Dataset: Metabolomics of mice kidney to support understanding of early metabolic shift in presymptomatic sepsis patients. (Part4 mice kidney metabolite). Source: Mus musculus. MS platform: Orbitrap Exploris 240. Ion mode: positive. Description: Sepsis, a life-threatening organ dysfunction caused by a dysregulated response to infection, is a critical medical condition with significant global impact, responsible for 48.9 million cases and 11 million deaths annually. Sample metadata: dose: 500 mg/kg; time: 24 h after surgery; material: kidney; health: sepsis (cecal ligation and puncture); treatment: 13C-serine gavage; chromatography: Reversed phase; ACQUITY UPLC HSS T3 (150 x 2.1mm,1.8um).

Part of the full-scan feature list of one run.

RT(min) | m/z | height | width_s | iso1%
9.43 | 397.272 | 2.9e6 | 12 | 24
9.43 | 739.606 | 1.9e6 | 8 | 46
9.45 | 359.316 | 1.9e7 | 11 | 24
9.45 | 376.342 | 5.9e6 | 10 | 25
9.45 | 341.305 | 5.9e6 | 11 | 24
9.46 | 371.327 | 1.5e6 | 4 | 24
9.47 | 512.416 | 2.9e6 | 4 | 30
9.47 | 592.373 | 1.5e6 | 4 | 26
9.50 | 87.080 | 3.0e7 | 7 | -
9.51 | 587.367 | 1.6e6 | 8 | 74
9.52 | 556.442 | 1.5e6 | 4 | 32
9.53 | 565.354 | 2.0e6 | 7 | 65
9.54 | 247.227 | 2.7e6 | 4 | 15
9.54 | 543.340 | 2.2e6 | 8 | 69
9.54 | 403.233 | 2.2e6 | 4 | 21
9.57 | 521.327 | 2.3e6 | 8 | 60
9.58 | 499.314 | 2.0e6 | 9 | 57
9.59 | 101.096 | 5.4e6 | 7 | -
9.62 | 325.199 | 2.1e6 | 4 | 21
9.65 | 427.267 | 2.9e6 | 5 | 23
9.67 | 87.080 | 2.9e7 | 8 | -
9.67 | 287.222 | 1.8e7 | 7 | 17
9.67 | 101.096 | 5.5e6 | 6 | -
9.67 | 245.175 | 5.4e6 | 4 | 14
9.67 | 309.204 | 2.0e6 | 7 | 17
9.67 | 217.143 | 1.5e6 | 4 | 12
9.73 | 199.169 | 2.2e7 | 4 | 13
9.73 | 111.117 | 1.1e7 | 4 | 8
9.73 | 304.248 | 7.1e6 | 4 | 19
9.89 | 87.080 | 2.7e7 | 11 | -
9.89 | 73.065 | 6.6e6 | 3 | -
9.96 | 568.340 | 8.6e6 | 5 | 35
10.02 | 73.065 | 7.0e6 | 15 | -
10.02 | 544.340 | 6.3e6 | 4 | 31
10.02 | 101.096 | 5.5e6 | 11 | -
10.03 | 520.340 | 8.1e6 | 5 | 30
10.03 | 402.358 | 2.1e6 | 5 | 24
10.07 | 101.096 | 5.2e6 | 5 | -
10.16 | 101.096 | 5.2e6 | 5 | -
10.17 | 73.065 | 6.3e6 | 4 | -
10.23 | 72.081 | 4.7e6 | 21 | -
10.28 | 251.047 | 6.4e6 | 4 | 12
10.30 | 101.096 | 5.2e6 | 9 | -
10.35 | 72.081 | 4.6e6 | 7 | -
10.40 | 73.065 | 6.4e6 | 5 | -
10.60 | 72.081 | 4.1e6 | 5 | -
10.64 | 325.235 | 4.3e6 | 5 | 19
10.64 | 303.253 | 1.8e6 | 4 | 16
10.64 | 285.242 | 1.5e6 | 4 | 18
10.66 | 72.081 | 4.4e6 | 11 | -
10.76 | 101.096 | 5.3e6 | 36 | -
10.81 | 73.065 | 6.5e6 | 5 | -
10.92 | 73.065 | 6.6e6 | 5 | -
11.00 | 101.096 | 5.2e6 | 5 | -
11.08 | 87.080 | 2.8e7 | 11 | -
11.08 | 73.065 | 6.6e6 | 20 | -
11.10 | 101.096 | 5.3e6 | 9 | -
11.10 | 391.284 | 3.0e6 | 12 | 27
11.18 | 275.258 | 2.1e6 | 5 | 17
11.19 | 72.081 | 4.5e6 | 42 | -
11.19 | 654.332 | 1.6e6 | 6 | 38
11.27 | 101.096 | 5.3e6 | 5 | -
11.32 | 101.096 | 5.1e6 | 3 | -
11.38 | 101.096 | 5.2e6 | 3 | -
11.39 | 87.080 | 2.8e7 | 24 | -
11.39 | 73.065 | 6.7e6 | 5 | -
11.51 | 682.290 | 2.2e6 | 125 | -
11.63 | 101.096 | 5.3e6 | 3 | -
11.63 | 677.335 | 1.6e6 | 104 | 30
11.64 | 72.081 | 4.6e6 | 9 | -
11.66 | 101.096 | 5.3e6 | 9 | -
11.73 | 87.080 | 2.7e7 | 14 | -
11.83 | 101.096 | 5.2e6 | 5 | -
11.90 | 101.096 | 5.3e6 | 11 | -
11.90 | 440.410 | 4.4e6 | 6 | 31
12.19 | 256.264 | 3.9e6 | 6 | 17
12.20 | 73.065 | 6.7e6 | 3 | -
12.24 | 72.081 | 4.5e6 | 26 | -
12.31 | 73.065 | 6.5e6 | 7 | -
12.42 | 353.266 | 2.6e6 | 7 | 20
12.47 | 73.065 | 6.4e6 | 12 | -
12.48 | 101.096 | 5.3e6 | 34 | -
12.68 | 72.081 | 4.5e6 | 20 | -
12.76 | 101.096 | 5.2e6 | 13 | -
12.84 | 73.065 | 6.6e6 | 17 | -
12.97 | 73.065 | 6.5e6 | 16 | -
12.97 | 101.096 | 5.3e6 | 9 | -
13.00 | 72.081 | 4.6e6 | 62 | -
13.01 | 331.284 | 2.4e7 | 7 | 21
13.01 | 313.274 | 1.1e7 | 7 | 21
13.01 | 348.311 | 4.9e6 | 6 | 22
13.02 | 353.266 | 3.5e7 | 7 | 21
13.02 | 87.080 | 2.8e7 | 14 | -
13.02 | 369.240 | 3.0e6 | 7 | 21
13.02 | 683.544 | 2.9e6 | 5 | 44
13.04 | 101.096 | 5.4e6 | 5 | -
13.24 | 73.065 | 6.3e6 | 4 | -
13.29 | 73.065 | 6.2e6 | 12 | -
13.34 | 87.080 | 2.7e7 | 6 | -
13.52 | 87.080 | 2.8e7 | 12 | -
13.52 | 73.065 | 6.5e6 | 6 | -
13.60 | 87.080 | 2.5e7 | 3 | 0
13.70 | 101.096 | 5.2e6 | 4 | -
13.77 | 87.080 | 2.7e7 | 14 | -
13.77 | 73.065 | 6.5e6 | 11 | -
13.84 | 101.096 | 5.3e6 | 9 | -
13.90 | 101.096 | 5.2e6 | 3 | -
13.93 | 101.096 | 5.3e6 | 14 | -
13.98 | 73.065 | 6.4e6 | 7 | -
14.03 | 87.080 | 2.7e7 | 7 | -
14.19 | 73.065 | 6.1e6 | 7 | -
14.23 | 101.096 | 5.1e6 | 9 | -
14.27 | 73.065 | 6.0e6 | 5 | -
14.28 | 163.977 | 2.4e6 | 3 | -
14.29 | 485.811 | 2.5e7 | 3 | 13
14.29 | 503.822 | 1.8e7 | 3 | 13
14.29 | 471.796 | 7.2e6 | 3 | -
14.29 | 470.812 | 5.7e6 | 3 | -
14.29 | 483.816 | 4.9e6 | 3 | -
14.29 | 517.838 | 4.1e6 | 3 | -
14.29 | 489.806 | 4.0e6 | 3 | -
14.29 | 453.785 | 3.6e6 | 3 | -
14.29 | 501.827 | 3.4e6 | 3 | -
14.29 | 488.822 | 3.2e6 | 3 | -
14.29 | 294.920 | 3.1e6 | 3 | -
14.41 | 87.080 | 2.7e7 | 23 | 0
14.41 | 73.065 | 6.2e6 | 16 | -
14.45 | 101.096 | 5.2e6 | 12 | -
14.50 | 485.811 | 2.8e6 | 3 | -
14.50 | 503.822 | 1.6e6 | 3 | -
14.67 | 312.326 | 2.9e6 | 15 | 21
14.74 | 101.096 | 5.0e6 | 3 | -
14.82 | 101.096 | 5.1e6 | 5 | -
